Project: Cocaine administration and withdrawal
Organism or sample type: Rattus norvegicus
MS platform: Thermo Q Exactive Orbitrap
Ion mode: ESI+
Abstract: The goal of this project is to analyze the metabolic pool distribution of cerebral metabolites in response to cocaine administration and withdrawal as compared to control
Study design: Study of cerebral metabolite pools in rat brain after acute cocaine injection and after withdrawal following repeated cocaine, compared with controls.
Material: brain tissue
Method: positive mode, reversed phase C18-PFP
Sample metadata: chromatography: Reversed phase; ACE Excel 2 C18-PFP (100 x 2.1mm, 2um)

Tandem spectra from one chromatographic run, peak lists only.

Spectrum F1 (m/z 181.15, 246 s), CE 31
{"mz_array": [163.07,162.06,149.04,135.11,134.14,133.16,132.28],
 "intensity_array": [4,4,12,23,100,61,5]}

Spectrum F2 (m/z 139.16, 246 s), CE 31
{"mz_array": [139.10,122.15,121.08,111.17,107.02,97.14,95.14,93.19,83.05,69.09],
 "intensity_array": [6,2,52,2,7,5,7,3,13,100]}

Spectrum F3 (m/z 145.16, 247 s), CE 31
{"mz_array": [127.08,103.15,86.11,85.13],
 "intensity_array": [43,5,6,100]}

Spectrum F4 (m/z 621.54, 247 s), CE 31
{"mz_array": [604.75,604.09,602.74,592.07,590.90,582.28,568.97,560.36,559.46,546.65,537.55,515.56,502.57,493.54,471.62,449.62,441.00,427.42,397.00,383.51,352.99,339.36,327.32,326.32,317.56,309.08,295.44,282.30,273.51,265.03,251.56,243.08,229.58,221.09,207.52,199.15],
 "intensity_array": [28,100,5,4,33,7,24,9,8,6,6,4,3,7,5,5,5,5,5,4,9,9,5,4,13,8,22,5,27,20,36,11,24,29,8,6]}

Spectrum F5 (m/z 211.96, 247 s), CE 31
{"mz_array": [195.19,194.26,193.07,184.13,183.15,180.12,179.08,175.16,169.17,167.10,166.10,165.10,160.23,152.11,151.06,150.10,149.04,119.12],
 "intensity_array": [100,15,21,2,5,3,4,2,2,3,3,4,4,2,7,3,9,5]}

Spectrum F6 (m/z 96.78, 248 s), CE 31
{"mz_array": [97.13,79.14,69.06,68.14,67.28,55.15],
 "intensity_array": [19,46,77,7,6,100]}

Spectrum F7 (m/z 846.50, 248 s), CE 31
{"mz_array": [837.00,835.99,835.01,833.12,832.36,831.08,830.15,829.45,828.82,827.71,820.46,819.66,818.61,816.12,813.38,806.65,795.35,794.26,784.19,776.67,764.19,763.38,760.00,747.00,722.28,721.09,707.80,648.06,639.31,637.22,630.47,610.22,603.87,556.54,509.76,277.23],
 "intensity_array": [29,100,80,21,34,49,98,21,63,55,40,25,31,26,21,40,32,94,18,26,23,31,22,27,29,30,49,22,21,20,19,20,19,19,19,19]}

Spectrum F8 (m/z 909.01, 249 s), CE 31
{"mz_array": [891.26,842.51,841.63,840.75,835.71,834.85,828.89,795.50,794.90,739.15,738.40,723.25,708.35,707.26,693.67,689.48,673.55,670.50,637.09,579.06,541.30,538.06],
 "intensity_array": [2,2,2,100,5,54,2,19,20,20,18,3,7,22,5,3,2,3,28,6,4,34]}

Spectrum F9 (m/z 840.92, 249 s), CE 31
{"mz_array": [829.41,828.74,823.51,822.70,815.17,796.57,787.04,786.39,785.11,763.13,753.56,739.34,723.43,708.18,707.21,694.14,693.45,690.33,689.26,684.43,673.20,670.50,638.07,637.07,629.16,628.09,624.51,615.39,580.11,579.10,562.28,550.97,541.23,538.56,537.93,489.50],
 "intensity_array": [14,20,4,4,3,2,2,2,2,5,17,6,13,12,45,11,17,8,5,3,3,4,4,100,4,29,9,6,2,17,4,3,3,36,77,6]}

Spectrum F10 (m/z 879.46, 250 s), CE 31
{"mz_array": [877.76,865.67,864.81,863.18,862.19,861.25,860.45,859.13,857.51,856.48,855.63,852.76,850.85,844.66,835.31,815.83,808.63,791.17,781.18,778.70,749.26,734.30,706.29,702.77,696.90,670.45,662.04,652.95,637.22,621.44,600.82,591.37,577.27,514.24,496.51,383.23],
 "intensity_array": [17,31,47,85,73,100,50,36,20,16,29,60,28,17,33,19,37,17,24,22,44,73,31,19,29,83,21,27,28,43,21,19,24,17,23,22]}

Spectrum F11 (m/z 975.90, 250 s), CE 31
{"mz_array": [964.84,964.08,957.42,954.81,952.27,950.95,946.13,944.40,943.27,942.08,938.15,937.36,934.74,933.95,926.07,925.06,921.25,920.42,912.27,908.10,907.24,906.35,899.04,898.40,895.20,891.70,826.88,818.28,770.40,761.68,693.61,670.25,637.00,628.03,613.42,537.99],
 "intensity_array": [3,6,4,3,3,5,4,3,34,7,3,3,5,12,25,3,10,9,6,5,4,6,7,6,4,3,47,7,16,4,9,5,100,27,5,65]}

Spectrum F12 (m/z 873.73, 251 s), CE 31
{"mz_array": [861.59,857.72,855.31,853.68,849.88,849.08,845.50,844.23,836.91,836.23,832.31,831.46,830.67,829.85,823.41,820.49,816.67,805.81,800.00,792.53,762.27,751.62,738.86,736.12,725.73,724.68,716.89,708.13,707.16,679.56,676.34,634.48,631.20,579.24,578.11,512.38],
 "intensity_array": [4,4,7,5,5,48,7,5,4,16,5,5,8,100,4,7,12,40,15,5,42,4,4,74,11,7,4,5,21,40,4,4,21,5,5,5]}
